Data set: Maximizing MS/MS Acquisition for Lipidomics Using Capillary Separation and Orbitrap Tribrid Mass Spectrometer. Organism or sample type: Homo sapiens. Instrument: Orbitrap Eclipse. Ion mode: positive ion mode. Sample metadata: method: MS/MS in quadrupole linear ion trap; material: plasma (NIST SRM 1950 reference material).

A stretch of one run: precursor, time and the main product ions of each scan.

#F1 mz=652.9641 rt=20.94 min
356.686 8
357.664 15
393.266 8
401.172 11
426.661 10
427.076 10
427.668 27
428.053 17
443.026 13
452.533 9
457.848 11
469.652 20
470.021 11
483.902 9
485.119 13
511.609 9
511.987 41
525.088 19
526.917 44
530.126 15
543.796 16
554.047 100
581.066 45
581.371 39
585.785 12
586.144 17
594.115 9
637.340 80

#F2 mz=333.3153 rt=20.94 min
56.978 11
95.105 3
123.153 2
141.013 2
201.030 5
277.136 100

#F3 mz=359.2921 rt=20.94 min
69.057 8
72.975 3
80.996 5
83.016 2
91.066 3
95.035 3
97.136 2
99.024 56
100.076 25
121.059 3
123.112 4
135.150 2
149.155 2
151.074 2
170.997 2
177.095 5
270.080 12
303.166 100
341.343 8

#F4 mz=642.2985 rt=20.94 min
104.019 8
123.127 10
164.978 12
222.107 7
222.996 8
226.034 7
303.813 6
309.159 8
313.371 23
360.849 12
369.079 11
369.410 8
389.257 100
396.207 7
445.390 80
454.243 7
462.916 7
467.459 14
467.982 6
501.280 38
505.419 6
564.465 13
568.192 9
574.223 8
583.424 26
607.268 8
624.344 8
624.750 8

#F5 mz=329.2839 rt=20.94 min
56.933 20
71.061 7
95.051 7
97.093 8
99.008 100
109.081 10
123.092 7
133.124 9
135.164 6
147.065 7
159.072 12
160.980 9
173.094 9
175.009 17
176.991 9
185.055 10
187.040 16
203.146 8
217.090 9
222.065 12
225.970 6
231.206 6
240.075 24
255.150 8
259.167 6
273.218 8
287.354 8
310.998 6

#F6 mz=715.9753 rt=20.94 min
356.761 43
384.872 96
399.110 11
399.797 26
400.686 23
425.897 14
426.852 74
430.789 7
441.749 23
442.265 6
442.940 7
468.805 68
483.797 30
510.925 100
514.823 40
515.800 10
521.668 6
521.997 7
526.800 8
536.904 9
537.695 7
542.793 27
563.889 13
564.811 19
578.986 63
591.899 25
605.824 14
606.159 23

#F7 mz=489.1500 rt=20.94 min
57.009 4
74.021 4
80.915 5
97.036 5
105.016 34
109.068 7
119.096 7
123.067 24
127.117 10
148.954 5
163.101 6
167.045 5
196.874 4
202.085 4
318.234 4
321.021 25
327.232 12
328.183 48
359.051 4
376.687 4
377.109 65
400.819 5
411.124 23
418.836 12
419.214 11
433.216 100
433.714 8
471.380 17

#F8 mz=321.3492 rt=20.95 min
54.958 23
56.958 100
57.975 23
67.087 36
69.035 57
71.014 57
72.060 22
80.967 98
82.098 27
83.069 48
84.051 22
85.042 22
93.085 23
95.102 69
96.113 37
97.054 40
98.055 25
109.097 46
110.112 21
111.017 20
112.117 24
122.111 20
124.127 23
141.101 21
180.182 29
195.178 18
196.239 21
304.315 69

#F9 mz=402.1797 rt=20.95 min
73.031 22
91.077 16
99.037 57
100.040 19
129.076 10
149.027 38
150.019 19
167.081 24
167.981 11
171.085 18
185.122 12
221.090 46
222.105 62
225.034 100
226.041 97
227.090 12
227.970 17
239.106 61
240.055 74
291.140 30
295.003 29
296.077 99
299.028 20
300.055 47
314.133 29
347.140 38
367.402 15
385.205 24

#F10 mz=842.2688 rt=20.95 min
85.982 4
184.082 50
262.171 2
277.192 3
286.219 13
571.882 4
574.338 2
585.019 56
594.494 2
616.132 8
642.020 100
642.690 6
656.041 13
659.518 3
711.909 2
739.950 2
752.454 2
754.230 2
824.366 8

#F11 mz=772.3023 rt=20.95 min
69.050 12
74.046 5
83.064 11
85.039 5
86.039 6
97.076 17
98.015 7
111.015 7
148.935 10
166.978 7
184.122 100
220.984 22
225.091 19
238.204 5
238.975 37
268.264 23
294.241 14
295.241 10
298.892 5
299.266 6
315.210 7
315.760 6
490.105 76
490.815 5
534.008 36
534.580 5
539.047 5
589.662 5

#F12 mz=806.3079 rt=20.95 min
74.063 4
81.034 14
83.086 8
86.042 4
95.030 13
109.111 13
111.113 4
123.050 7
127.898 3
147.111 3
169.003 3
170.221 7
184.044 100
267.250 8
268.296 5
310.343 12
311.330 43
311.713 3
490.058 32
533.615 5
534.084 9
576.192 3
623.463 8
744.783 3
747.535 10
769.957 4
770.343 9
788.511 4

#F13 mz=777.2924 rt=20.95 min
70.991 10
86.027 9
88.076 7
114.050 8
142.148 22
184.006 100
184.991 10
239.239 74
240.259 88
262.245 57
282.133 29
283.250 41
358.781 8
385.801 6
401.745 8
428.761 10
441.279 41
442.808 7
470.670 9
471.083 7
500.493 7
513.009 31
516.826 11
518.516 22
544.945 15
580.944 16
680.530 13
717.947 11

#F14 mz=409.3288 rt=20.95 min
54.998 11
56.981 27
67.035 8
68.994 23
71.102 23
81.074 33
83.033 22
85.105 18
93.056 9
95.061 48
109.109 32
111.111 16
121.163 21
125.041 14
135.043 24
137.164 17
147.143 10
149.158 26
163.085 12
177.080 12
219.141 13
228.933 100
231.187 8
270.961 71
297.228 15
349.188 32
353.208 25
391.220 16

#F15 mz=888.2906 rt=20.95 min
81.081 15
83.043 11
84.016 7
85.088 18
95.068 8
97.081 6
102.034 23
109.096 14
122.867 4
183.808 4
184.141 5
208.134 6
267.207 13
268.251 10
310.270 74
311.241 100
311.741 6
329.379 3
452.996 3
467.079 5
552.913 3
576.399 3
625.517 7
645.539 4
727.254 4
753.449 4
871.062 4
871.403 4

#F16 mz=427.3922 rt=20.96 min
57.008 9
69.070 4
71.034 16
95.094 4
109.141 2
121.146 14
139.114 31
149.133 4
157.090 3
165.050 6
167.065 2
185.105 27
203.085 100
205.179 2

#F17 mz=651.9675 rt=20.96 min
70.071 6
100.945 6
184.110 9
374.036 5
383.904 23
384.375 6
397.849 7
399.014 17
399.895 7
408.082 5
425.296 10
425.756 20
426.137 7
439.681 8
467.808 63
468.151 20
481.337 7
482.765 11
483.143 9
509.861 72
513.766 14
524.134 5
525.010 56
528.056 6
543.075 5
551.918 100
583.962 31
634.197 9

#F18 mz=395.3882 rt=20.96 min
56.897 100
69.006 37
71.045 64
80.975 37
83.089 48
85.046 64
95.015 59
97.098 61
109.050 50
111.102 42
121.152 41
123.119 28
125.117 15
135.068 33
139.179 25
149.107 22
163.071 21
177.085 22
191.195 24
199.014 12
225.143 11
265.255 11
283.255 23
339.244 83
349.333 17
359.230 15
362.346 33
377.288 45

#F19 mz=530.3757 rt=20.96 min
68.971 3
80.974 4
83.057 4
85.967 3
104.112 37
105.017 14
109.074 6
119.019 30
133.108 4
137.093 6
184.161 51
184.791 7
185.149 11
186.187 10
362.270 6
363.230 6
418.074 14
418.401 17
419.291 100
457.235 5
458.362 4
470.278 4
474.199 7
474.515 3
474.906 5
475.305 64
475.763 5
513.341 26

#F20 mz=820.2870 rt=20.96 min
71.026 45
80.952 7
83.077 13
86.053 10
94.977 18
97.988 61
99.032 21
109.113 7
111.047 7
183.778 7
184.079 100
185.120 21
200.251 7
253.299 24
267.127 11
444.867 8
496.742 9
520.243 7
560.053 24
560.493 7
621.777 7
637.631 21
656.842 7
720.343 7
761.472 11
768.419 7
786.221 14
802.396 7

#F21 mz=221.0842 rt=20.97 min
44.954 3
54.953 3
56.991 6
62.932 2
68.964 3
72.965 27
73.992 4
74.975 9
81.064 3
83.057 2
90.964 27
92.053 5
93.076 10
95.073 5
96.990 3
107.078 4
109.141 3
111.000 3
121.109 6
123.041 3
138.873 5
148.967 100
167.103 3
177.015 5
181.015 6
195.150 2
208.953 11

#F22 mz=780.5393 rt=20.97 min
82.898 3
146.890 5
164.173 3
184.092 100
185.163 9
222.216 3
283.047 4
341.048 3
343.319 4
368.414 6
369.288 3
413.221 6
420.187 3
441.088 9
455.341 4
481.364 3
521.526 43
576.616 3
597.400 3
598.267 3
598.642 20
602.432 3
603.461 3
636.602 3
651.362 5
696.483 3
722.386 9
745.655 3

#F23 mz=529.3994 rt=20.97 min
86.074 5
102.122 3
184.064 100
346.249 3
417.145 5
472.382 7
473.309 32
511.415 18

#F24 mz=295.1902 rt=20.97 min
54.975 4
56.962 13
69.034 9
70.992 5
73.027 23
81.050 5
83.097 9
85.059 3
91.027 23
95.060 7
97.058 8
109.118 4
111.130 4
123.130 4
133.087 2
137.114 4
193.141 2
221.085 3
225.060 100
227.003 16
295.193 8

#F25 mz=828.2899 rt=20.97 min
184.068 100
290.928 8
348.028 6
511.089 7
528.196 7
557.067 13
597.740 9
598.087 11
612.550 8
621.216 7
640.090 10
640.433 18
640.809 6
645.348 8
649.355 6
654.119 9
656.372 6
669.998 65
670.521 17
681.979 10
683.926 9
698.003 11
698.568 10
721.493 7
770.333 8
771.954 6
810.251 16
810.646 6

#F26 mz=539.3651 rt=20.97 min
84.899 2
109.024 2
300.038 5
301.888 2
371.108 3
427.274 24
439.460 2
441.296 9
483.345 100
497.313 11

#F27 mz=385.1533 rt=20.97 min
57.014 13
67.006 19
72.984 25
85.062 9
91.032 24
95.009 10
113.048 18
149.036 34
150.947 18
167.053 23
221.105 22
221.999 13
223.017 32
225.011 60
226.045 21
227.031 100
229.011 22
238.992 37
240.001 9
241.003 41
246.035 9
275.113 10
297.196 12
297.946 10
298.975 21
300.977 31
331.051 45
369.321 23

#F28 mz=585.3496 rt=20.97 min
417.058 10
417.404 4
472.831 3
473.275 100
528.818 2
529.263 30

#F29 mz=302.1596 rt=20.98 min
54.976 7
56.999 9
57.977 3
68.970 4
71.044 5
81.066 3
85.027 4
93.084 4
99.074 100
100.977 3
102.078 18
105.144 4
109.029 4
123.123 15
127.094 3
133.092 3
141.038 4
144.919 4
163.013 5
202.052 10
213.111 21
227.998 3
238.141 3
243.201 2
249.142 3
255.942 4
260.036 2
284.189 6

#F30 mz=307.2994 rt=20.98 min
54.927 7
56.983 42
58.948 7
66.972 10
68.893 12
71.007 15
81.056 18
83.061 15
85.110 13
93.045 7
95.082 19
97.105 14
99.096 11
107.051 10
109.085 15
111.057 14
121.091 38
123.048 11
125.073 7
134.968 8
137.169 9
149.055 17
163.069 9
177.117 17
213.101 14
237.158 9
250.983 100
289.221 15

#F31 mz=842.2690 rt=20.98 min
83.038 21
123.041 22
183.916 100
184.222 71
185.055 32
284.811 13
293.111 81
300.331 16
371.341 13
413.325 13
443.845 13
509.783 17
554.014 17
556.130 15
572.863 13
577.897 18
589.650 20
590.011 24
634.106 23
644.119 28
645.339 14
654.594 14
672.284 13
684.089 13
696.458 19
703.310 14
768.142 14
800.262 24

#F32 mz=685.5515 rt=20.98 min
81.006 2
97.072 3
154.841 3
184.048 14
202.088 3
225.168 4
272.320 4
354.857 2
356.096 5
359.043 4
360.188 5
429.126 3
430.043 4
496.440 3
533.856 2
570.621 100
629.420 2
667.550 2

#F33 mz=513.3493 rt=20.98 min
74.049 3
83.032 2
88.120 14
102.075 4
109.128 3
123.050 3
183.990 2
203.985 3
346.144 4
351.417 2
401.163 8
402.313 26
443.095 2
457.296 15
458.255 100
458.828 3
496.330 5
497.315 2

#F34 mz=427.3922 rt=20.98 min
56.942 15
58.017 3
69.091 5
71.033 20
72.002 4
81.043 7
83.063 3
93.049 2
95.066 6
97.112 5
109.084 3
111.112 3
121.119 13
122.109 7
137.054 2
139.110 33
140.081 17
149.071 5
150.081 3
157.070 3
165.099 6
166.066 3
185.114 26
186.037 17
203.113 100
204.092 63
243.145 4
299.095 3

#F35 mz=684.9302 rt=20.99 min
72.999 23
91.065 19
167.017 15
224.949 12
225.267 16
239.242 27
240.129 18
299.031 17
316.289 11
354.967 44
355.936 19
356.303 31
359.169 62
360.120 100
418.846 18
426.869 19
429.146 49
429.981 64
430.359 13
468.991 23
475.010 14
476.706 26
477.083 15
493.032 18
518.790 53
532.884 34
552.963 51
620.965 24

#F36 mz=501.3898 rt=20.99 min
55.958 6
81.070 3
83.100 9
84.022 5
86.058 3
107.115 2
112.098 2
122.131 3
123.056 19
125.051 6
140.152 2
187.002 4
239.290 2
333.210 11
389.285 100
445.323 54

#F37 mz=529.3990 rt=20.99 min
86.031 5
101.059 3
104.140 70
105.117 17
109.076 3
184.025 100
184.994 26
347.247 3
362.098 2
369.272 9
418.328 37
453.375 2
473.320 6
474.356 40
495.463 2
512.436 26
513.257 3

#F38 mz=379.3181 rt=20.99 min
56.927 88
66.951 24
69.002 63
71.096 72
81.007 68
82.915 43
84.012 23
85.095 53
95.046 75
96.956 35
109.144 77
111.122 32
123.154 63
125.125 30
135.078 34
151.006 35
165.030 32
232.038 67
250.081 68
267.207 28
291.190 22
297.169 24
321.205 25
323.372 30
333.299 30
337.258 43
343.201 22
361.322 100

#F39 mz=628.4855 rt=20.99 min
85.103 11
88.981 9
102.124 100
123.069 12
130.990 9
133.125 22
184.027 8
221.051 9
223.089 11
227.013 7
228.037 9
240.038 9
240.995 12
283.083 8
286.207 32
291.065 7
292.821 24
297.240 7
299.084 10
300.827 9
341.259 9
354.925 12
371.194 17
373.129 9
471.323 23
527.176 8
527.555 11
610.645 11

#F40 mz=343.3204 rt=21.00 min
54.926 8
56.978 27
68.955 7
71.047 16
72.953 100
81.034 5
83.108 10
85.057 15
91.015 29
97.021 9
99.108 8
100.995 7
105.061 18
109.008 8
114.960 8
121.047 6
122.990 6
147.191 8
161.065 14
163.044 43
175.170 9
187.131 8
189.160 8
217.222 6
240.092 6
255.167 5
287.153 7
325.225 20

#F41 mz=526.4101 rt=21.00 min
359.220 2
415.264 20
471.380 100

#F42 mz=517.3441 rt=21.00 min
102.052 2
133.027 3
187.038 10
307.162 17
363.312 100
418.892 2
419.281 38
475.329 8

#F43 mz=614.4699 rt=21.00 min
86.065 7
88.023 11
89.109 6
133.060 5
176.989 2
357.079 3
415.316 2
471.281 2
480.292 3
511.418 2
527.318 4
555.435 100
556.073 4

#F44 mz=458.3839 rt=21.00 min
56.923 7
70.944 13
88.036 7
89.115 7
102.110 6
109.080 13
121.079 14
127.117 100
133.126 8
153.016 22
165.134 11
181.095 69
185.213 15
199.079 15
202.105 9
203.082 40
207.116 9
209.056 6
216.050 6
308.345 46
311.739 6
315.001 10
315.385 7
387.116 7
401.174 7
402.190 44
440.190 6
441.292 6

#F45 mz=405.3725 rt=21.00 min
56.963 95
69.028 8
71.054 100
80.936 8
82.998 7
85.055 65
95.006 5
109.073 10
111.008 51
121.064 9
123.057 13
139.158 6
149.011 21
166.950 6
202.136 9
225.082 12
226.074 10
227.168 16
228.008 10
240.240 6
241.176 7
293.141 6
296.023 7
297.959 9
349.166 15
363.189 15
369.258 7
387.404 8

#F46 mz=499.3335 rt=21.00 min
56.936 3
74.063 31
85.080 4
102.030 3
109.034 3
139.005 8
166.930 3
187.064 100
203.088 4
205.086 4
227.165 4
314.251 6
387.175 2
388.310 10
443.155 6
444.320 44
465.192 2

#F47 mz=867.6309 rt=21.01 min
115.050 5
123.090 12
146.821 10
149.148 6
156.005 8
184.095 37
202.105 33
216.125 8
241.002 5
270.339 5
285.349 7
287.119 9
311.226 18
316.991 8
339.336 7
343.259 5
384.330 15
427.112 5
441.450 14
448.993 8
449.439 100
476.331 8
575.268 7
667.600 87
693.370 6
693.725 5
759.585 7
808.601 11

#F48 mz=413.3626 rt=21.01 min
57.005 10
58.979 49
68.898 4
71.003 6
73.031 17
74.028 5
85.005 7
87.044 49
101.094 11
102.096 11
109.117 8
111.014 6
119.058 100
123.140 7
133.032 4
171.015 5
189.054 8
190.029 10
271.069 5
285.125 7
301.208 16
302.106 31
308.378 43
323.330 11
329.362 4
341.071 5
358.125 3
396.427 6

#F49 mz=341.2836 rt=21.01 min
54.909 23
57.016 71
67.013 10
71.017 29
72.931 52
81.034 15
85.069 22
91.048 49
97.070 12
99.083 100
109.064 16
123.142 12
137.063 4
146.936 6
149.144 5
159.100 8
161.009 6
173.026 5
187.140 23
197.194 4
201.238 5
211.117 4
215.114 7
229.169 19
271.210 5
285.202 34
323.266 7
324.976 18

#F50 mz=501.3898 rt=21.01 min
54.986 8
55.890 37
56.943 8
83.026 49
83.990 45
84.974 10
86.016 21
97.036 6
107.071 14
112.127 14
119.031 8
122.110 14
123.143 100
124.107 51
125.091 29
125.969 11
139.060 6
140.144 6
165.031 6
170.054 6
239.297 9
308.219 6
334.285 10
389.217 31
389.938 9
390.290 72
445.257 8
446.348 45

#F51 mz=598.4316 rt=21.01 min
102.064 2
140.893 2
184.196 4
319.163 3
405.398 21
406.382 100
407.119 2
430.455 7
471.355 2
472.393 5
487.315 8
528.517 2
543.317 16
581.500 6
